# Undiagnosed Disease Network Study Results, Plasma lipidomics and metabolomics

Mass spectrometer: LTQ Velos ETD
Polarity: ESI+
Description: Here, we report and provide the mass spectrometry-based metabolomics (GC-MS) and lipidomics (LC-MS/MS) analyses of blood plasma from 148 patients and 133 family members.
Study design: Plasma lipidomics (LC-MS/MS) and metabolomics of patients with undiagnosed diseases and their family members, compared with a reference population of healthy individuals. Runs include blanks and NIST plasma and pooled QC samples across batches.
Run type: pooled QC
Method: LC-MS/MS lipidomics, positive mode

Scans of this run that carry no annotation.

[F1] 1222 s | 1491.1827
"mz","rel_int"
"713.7048","3"
"731.6104","52"
"745.5991","3"
"760.5754","91"
"774.6010","9"
"943.6129","100"

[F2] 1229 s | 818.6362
"mz","rel_int"
"183.9874","31"
"504.3090","3"
"552.2442","4"
"676.9342","5"
"677.6420","2"
"689.9823","2"
"758.5460","3"
"759.4917","18"
"760.4746","100"
"786.4414","3"
"800.6971","2"

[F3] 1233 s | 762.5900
"mz","rel_int"
"183.9703","100"
"184.9805","27"
"185.9828","11"

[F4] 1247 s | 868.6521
"mz","rel_int"
"184.2029","2"
"266.0532","3"
"464.3155","3"
"500.3482","3"
"502.2716","29"
"503.2416","3"
"504.3938","7"
"506.3633","23"
"584.3110","27"
"588.5769","2"
"603.5718","3"
"684.9503","4"
"685.6719","3"
"783.5644","6"
"808.6062","49"
"809.5764","54"
"810.5822","100"
"833.7082","8"
"835.6113","3"
"839.5322","4"
"848.5290","8"

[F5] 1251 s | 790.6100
"mz","rel_int"
"124.9997","4"
"184.0732","100"
"185.0768","42"
"186.0776","41"
"187.0810","9"

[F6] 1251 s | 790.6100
"mz","rel_int"
"184.0266","100"
"185.0425","49"
"186.0359","38"
"187.0335","12"
"188.0526","2"

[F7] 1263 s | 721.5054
"mz","rel_int"
"148.8884","5"
"149.1406","6"
"184.0733","100"
"207.0706","6"
"229.9981","6"
"280.2972","11"
"314.9969","7"
"366.4478","8"
"462.0683","7"
"640.6717","8"

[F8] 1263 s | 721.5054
"mz","rel_int"
"183.9497","100"
"185.0093","6"
"195.0548","4"
"198.1750","4"
"243.2046","3"
"253.1008","2"
"283.2669","5"
"325.1004","5"
"441.3818","3"
"503.3151","2"
"531.2800","7"
"547.5363","8"
"549.6124","5"
"575.6628","4"
"578.4637","8"
"580.5340","8"
"596.5406","32"
"597.4747","31"
"603.5550","4"
"619.4997","13"
"627.3594","4"
"645.8085","4"
"661.5975","21"
"662.7220","6"
"663.4785","6"
"689.3838","4"
"703.2854","10"

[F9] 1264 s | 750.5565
"mz","rel_int"
"184.0112","31"
"185.0643","5"
"359.3400","3"
"361.2407","5"
"364.2632","17"
"387.3395","6"
"390.2531","20"
"392.2610","7"
"603.5726","3"
"604.4782","6"
"609.6126","5"
"625.5184","87"
"626.5023","100"
"663.4993","7"
"706.3579","3"
"707.4646","8"
"732.4728","6"
"750.5635","13"

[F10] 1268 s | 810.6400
"mz","rel_int"
"184.0498","100"
"185.0378","5"
"625.5290","2"
"626.5068","9"
"627.5933","6"
"749.7479","9"
"750.5229","65"
"751.5071","31"
"791.6660","4"
"792.6827","9"

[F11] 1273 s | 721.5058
"mz","rel_int"
"124.9996","2"
"184.0733","100"
"185.0769","29"
"186.0776","15"

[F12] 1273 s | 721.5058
"mz","rel_int"
"184.0093","100"
"185.0508","27"
"186.0032","16"
"186.8443","2"
"479.2733","4"
"480.3840","5"
"597.5103","10"

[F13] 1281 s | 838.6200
"mz","rel_int"
"184.0298","100"
"185.0345","15"
"185.9712","5"
"778.5665","11"
"779.5262","14"

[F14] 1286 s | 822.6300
"mz","rel_int"
"183.9863","100"
"184.9519","3"
"506.3105","5"
"508.3240","3"
"528.3669","4"
"639.5157","10"
"669.5913","2"
"680.5659","11"
"762.7281","7"
"763.4883","37"

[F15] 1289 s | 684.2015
"mz","rel_int"
"147.0657","9"
"149.0449","29"
"167.0555","3"
"207.0324","10"
"221.0845","49"
"223.0640","7"
"225.0430","27"
"239.0951","14"
"266.9991","10"
"281.0513","19"
"285.0099","18"
"295.1030","3"
"299.0618","12"
"324.9861","3"
"341.0178","100"
"355.0702","72"
"359.0287","69"
"400.9845","16"
"415.0374","3"
"418.9952","4"
"429.0887","45"
"475.0036","8"
"489.0565","3"

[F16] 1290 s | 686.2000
"mz","rel_int"
"147.0657","19"
"149.0449","55"
"207.0327","15"
"221.0845","69"
"222.0846","20"
"223.0797","20"
"225.0432","41"
"227.0393","12"
"239.0951","24"
"281.0512","24"
"283.0488","12"
"285.0099","20"
"299.0620","15"
"341.0179","100"
"342.0185","61"
"343.0157","100"
"355.0702","64"
"356.0706","40"
"357.0678","70"
"359.0289","70"
"360.0292","41"
"361.0262","71"
"400.9843","13"
"402.9821","23"
"429.0888","27"
"430.0893","23"
"431.0874","54"
"477.0013","14"

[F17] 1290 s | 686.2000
"mz","rel_int"
"221.0643","2"
"341.0386","10"
"342.0515","6"
"343.0247","11"
"355.0769","13"
"356.0735","9"
"357.0661","18"
"429.1095","47"
"430.1082","40"
"431.0782","100"
"447.1653","3"
"669.0970","2"

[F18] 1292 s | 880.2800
"mz","rel_int"
"163.0603","4"
"207.0690","2"
"223.0637","4"
"237.0794","100"
"238.0798","24"
"239.0759","22"
"311.0977","6"
"313.0959","2"

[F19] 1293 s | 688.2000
"mz","rel_int"
"149.0448","35"
"151.0412","18"
"221.0845","45"
"222.0844","17"
"223.0804","41"
"225.0424","29"
"227.0392","18"
"239.0948","12"
"283.0471","19"
"287.0062","16"
"341.0170","36"
"342.0173","28"
"343.0153","100"
"344.0155","40"
"345.0135","33"
"355.0697","22"
"356.0694","22"
"357.0675","68"
"358.0688","30"
"359.0600","28"
"360.0292","25"
"361.0262","62"
"362.0258","28"
"363.0250","30"
"402.9806","13"
"431.0867","38"
"432.0863","15"
"433.0854","30"

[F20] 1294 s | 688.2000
"mz","rel_int"
"221.1720","3"
"223.1039","3"
"268.9211","2"
"283.1102","2"
"341.0533","3"
"342.0508","3"
"343.0530","18"
"344.0331","6"
"344.9490","7"
"355.0342","8"
"356.0259","6"
"357.0092","28"
"358.0047","9"
"359.0815","12"
"361.0247","2"
"429.0037","13"
"430.0832","30"
"431.0302","100"
"432.0289","59"
"433.0170","87"
"447.0100","4"
"447.9283","2"
"449.0119","3"
"670.7365","3"

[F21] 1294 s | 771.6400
"mz","rel_int"
"183.9861","100"
"184.8752","4"
"629.6638","6"
"630.5358","52"
"710.5599","3"
"711.5063","16"
"712.5112","5"
"753.6052","15"

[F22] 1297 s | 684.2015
"mz","rel_int"
"147.0657","10"
"149.0449","29"
"167.0557","3"
"207.0322","10"
"221.0844","48"
"223.0637","6"
"225.0429","26"
"239.0951","14"
"266.9990","8"
"281.0513","19"
"285.0097","15"
"295.1031","3"
"299.0616","14"
"324.9865","2"
"341.0177","100"
"355.0701","71"
"359.0286","68"
"400.9846","16"
"415.0363","4"
"418.9945","5"
"429.0885","44"
"475.0031","7"
"489.0582","3"

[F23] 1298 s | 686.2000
"mz","rel_int"
"147.0655","15"
"149.0449","47"
"207.0321","16"
"221.0844","63"
"222.0840","14"
"223.0805","18"
"225.0434","39"
"239.0957","17"
"266.9980","11"
"281.0513","17"
"283.0480","17"
"285.0090","21"
"287.0075","14"
"299.0598","14"
"341.0176","89"
"342.0182","46"
"343.0154","100"
"355.0696","53"
"356.0691","29"
"357.0670","54"
"359.0284","52"
"360.0282","31"
"361.0258","74"
"400.9836","13"
"402.9802","18"
"429.0892","16"
"431.0848","33"
"476.9958","11"

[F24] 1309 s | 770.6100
"mz","rel_int"
"183.9758","100"
"502.2147","9"
"508.3290","3"
"629.4586","99"
"710.4751","12"
"711.4753","6"

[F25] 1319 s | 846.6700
"mz","rel_int"
"183.9739","17"
"786.5304","6"
"787.5024","31"
"788.5617","100"
"807.6592","2"
"814.4620","2"
"816.9971","5"
"846.6794","2"

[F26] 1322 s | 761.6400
"mz","rel_int"
"183.9883","100"
"184.9919","24"
"185.9652","11"
"743.5837","17"

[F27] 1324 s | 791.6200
"mz","rel_int"
"124.9998","3"
"184.0733","100"
"185.0769","31"
"186.0777","20"

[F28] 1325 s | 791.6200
"mz","rel_int"
"183.9905","100"
"185.0141","28"
"186.0273","14"
"762.0472","6"

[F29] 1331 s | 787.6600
"mz","rel_int"
"184.0450","100"
"185.0706","23"
"186.0878","7"
"768.7866","2"
"769.6711","18"

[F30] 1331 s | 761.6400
"mz","rel_int"
"184.0477","100"
"185.0046","28"
"186.0330","10"
"637.6340","4"
"743.7418","16"

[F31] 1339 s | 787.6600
"mz","rel_int"
"184.0484","100"
"185.0387","26"
"186.0387","7"
"663.6614","2"
"768.6512","5"
"769.6230","20"

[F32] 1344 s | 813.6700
"mz","rel_int"
"184.0492","100"
"185.0487","25"
"186.0279","6"
"753.5989","2"
"754.5113","2"
"794.8056","8"
"795.7138","22"

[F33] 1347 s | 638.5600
"mz","rel_int"
"337.2107","7"
"338.2272","14"
"339.2372","19"
"340.2437","17"
"341.2425","10"
"602.6760","4"
"603.4835","100"
"620.5277","6"
"621.4919","82"

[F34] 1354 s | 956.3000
"mz","rel_int"
"163.0602","5"
"207.0687","2"
"209.0669","2"
"223.0642","5"
"225.0606","4"
"237.0794","100"
"238.0798","42"
"239.0758","47"
"240.0769","7"
"241.0718","3"
"311.0978","4"
"312.0972","2"
"313.0948","4"
"374.2041","2"

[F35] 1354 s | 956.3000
"mz","rel_int"
"237.0225","10"
"238.0741","5"
"239.1373","5"
"683.1856","2"
"685.2404","3"
"703.4869","11"
"905.5300","4"
"907.1168","100"

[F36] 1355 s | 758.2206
"mz","rel_int"
"147.0656","20"
"149.0448","66"
"167.0556","8"
"184.0732","9"
"207.0324","11"
"209.0115","2"
"221.0844","52"
"223.0634","4"
"225.0428","29"
"239.0951","15"
"266.9990","8"
"281.0511","100"
"285.0096","14"
"295.1028","3"
"299.0616","66"
"324.9867","3"
"326.9659","14"
"341.0175","74"
"344.9762","18"
"355.0698","44"
"359.0285","50"
"400.9847","6"
"415.0368","53"
"429.0886","15"
"460.9514","3"
"475.0034","7"
"503.1075","3"

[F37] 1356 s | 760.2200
"mz","rel_int"
"147.0657","30"
"149.0448","83"
"151.0418","12"
"184.0732","100"
"221.0844","55"
"222.0851","14"
"223.0805","15"
"225.0432","34"
"239.0953","13"
"281.0511","96"
"282.0515","36"
"283.0484","47"
"299.0618","59"
"300.0622","25"
"301.0591","28"
"341.0177","57"
"342.0181","31"
"343.0156","44"
"355.0700","36"
"356.0706","19"
"357.0676","28"
"359.0289","38"
"360.0296","19"
"361.0260","33"
"415.0368","33"
"416.0378","28"
"417.0357","51"
"431.0864","15"

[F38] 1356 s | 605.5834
"mz","rel_int"
"299.2598","85"
"300.2874","3"
"346.3207","79"
"569.5975","5"
"570.5481","100"
"587.3073","6"
"588.5059","100"

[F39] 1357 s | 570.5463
"mz","rel_int"
"120.9649","8"
"123.0960","9"
"125.0127","7"
"134.9933","21"
"135.9846","4"
"137.0431","13"
"139.1282","4"
"149.1791","13"
"151.0261","6"
"152.9773","6"
"158.1144","8"
"163.2132","8"
"172.1511","9"
"186.2088","4"
"207.2195","11"
"225.1399","100"
"253.2982","9"
"254.2402","55"
"271.2237","22"
"283.2410","6"
"299.2148","90"
"300.1343","4"
"310.3199","4"
"327.2476","7"
"328.2680","34"
"496.4858","19"
"514.6144","4"
"553.3869","8"

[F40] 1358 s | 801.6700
"mz","rel_int"
"184.0488","100"
"185.0328","24"
"185.9901","6"
"782.6825","5"
"783.6174","25"

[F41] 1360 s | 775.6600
"mz","rel_int"
"184.0112","100"
"184.9923","27"
"186.0208","11"
"650.5716","4"
"651.5441","6"
"756.6792","5"
"757.6070","19"

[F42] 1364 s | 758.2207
"mz","rel_int"
"147.0657","18"
"149.0448","63"
"167.0553","7"
"184.0732","59"
"207.0321","10"
"221.0843","54"
"223.0634","4"
"225.0428","27"
"239.0951","14"
"266.9994","7"
"281.0511","100"
"285.0099","15"
"295.1024","3"
"299.0615","69"
"324.9875","2"
"326.9654","12"
"341.0175","76"
"344.9763","19"
"355.0698","39"
"359.0286","48"
"400.9843","6"
"415.0365","55"
"429.0883","13"
"460.9523","3"
"475.0025","7"
"503.1082","3"
"598.5947","3"

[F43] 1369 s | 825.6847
"mz","rel_int"
"183.9635","100"
"764.5161","4"
"765.5122","22"
"766.4682","40"
"795.4175","4"
"796.3088","9"
"807.5654","24"

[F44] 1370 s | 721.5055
"mz","rel_int"
"121.0228","13"
"123.0287","14"
"132.9384","13"
"134.0594","13"
"136.9764","13"
"178.1895","12"
"184.0735","100"
"317.0161","18"
"429.6581","12"
"582.5353","12"
"597.6152","20"
"638.5569","16"
"658.4474","18"
"661.4425","15"
"708.3244","14"

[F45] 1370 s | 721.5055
"mz","rel_int"
"255.1975","7"
"425.2343","11"
"445.2673","9"
"465.4760","9"
"493.4257","6"
"519.2879","8"
"569.2199","8"
"587.3766","10"
"589.3951","10"
"591.4372","24"
"595.1698","9"
"596.5723","23"
"597.6260","37"
"622.7270","13"
"623.5297","7"
"661.3515","66"
"663.4980","20"
"665.3810","14"
"673.3972","10"
"674.4424","9"
"685.4857","27"
"686.5793","24"
"689.5175","10"
"694.6385","21"
"702.8707","23"
"703.5322","100"
"704.4253","53"
"712.7308","21"

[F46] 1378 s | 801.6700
"mz","rel_int"
"183.9782","100"
"184.9777","14"
"185.9594","4"
"782.6482","7"
"783.6100","11"

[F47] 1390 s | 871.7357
"mz","rel_int"
"184.2366","5"
"268.2039","14"
"269.1594","8"
"569.4116","4"
"574.5543","4"
"683.7784","4"
"687.6890","14"
"688.6445","69"
"689.6424","7"
"690.4015","4"
"709.8273","5"
"781.1435","6"
"786.6437","5"
"787.7390","25"
"802.8232","4"
"811.7626","18"
"812.6386","49"
"813.5965","100"
"825.6224","19"
"826.7274","8"
"828.7055","4"
"835.8229","15"
"839.9396","10"
"849.2279","5"
"852.8821","22"
"853.7742","43"
"854.6974","12"
"855.5735","4"

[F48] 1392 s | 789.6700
"mz","rel_int"
"184.0385","100"
"185.0351","21"
"186.0175","5"
"770.6334","13"
"771.6248","12"

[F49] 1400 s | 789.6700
"mz","rel_int"
"183.9874","100"
"184.9408","27"
"185.9417","9"
"770.4489","4"
"771.5820","20"

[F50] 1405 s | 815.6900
"mz","rel_int"
"184.0314","100"
"185.0462","31"
"186.0589","10"
"797.0424","2"
"797.6968","32"

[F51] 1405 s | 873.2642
"mz","rel_int"
"309.1829","8"
"489.3697","4"
"573.5895","6"
"600.3528","4"
"601.6851","3"
"614.3723","4"
"667.6014","3"
"689.5689","6"
"690.6193","5"
"699.8059","4"
"701.7725","4"
"757.5419","4"
"772.6959","4"
"783.8505","3"
"810.2314","5"
"811.5624","7"
"813.4052","100"
"814.5849","59"
"826.5922","8"
"827.4023","4"
"835.7913","23"
"836.8115","4"
"838.9727","4"
"840.9968","3"
"843.3115","10"
"850.8174","6"
"854.6974","24"
"855.8024","17"
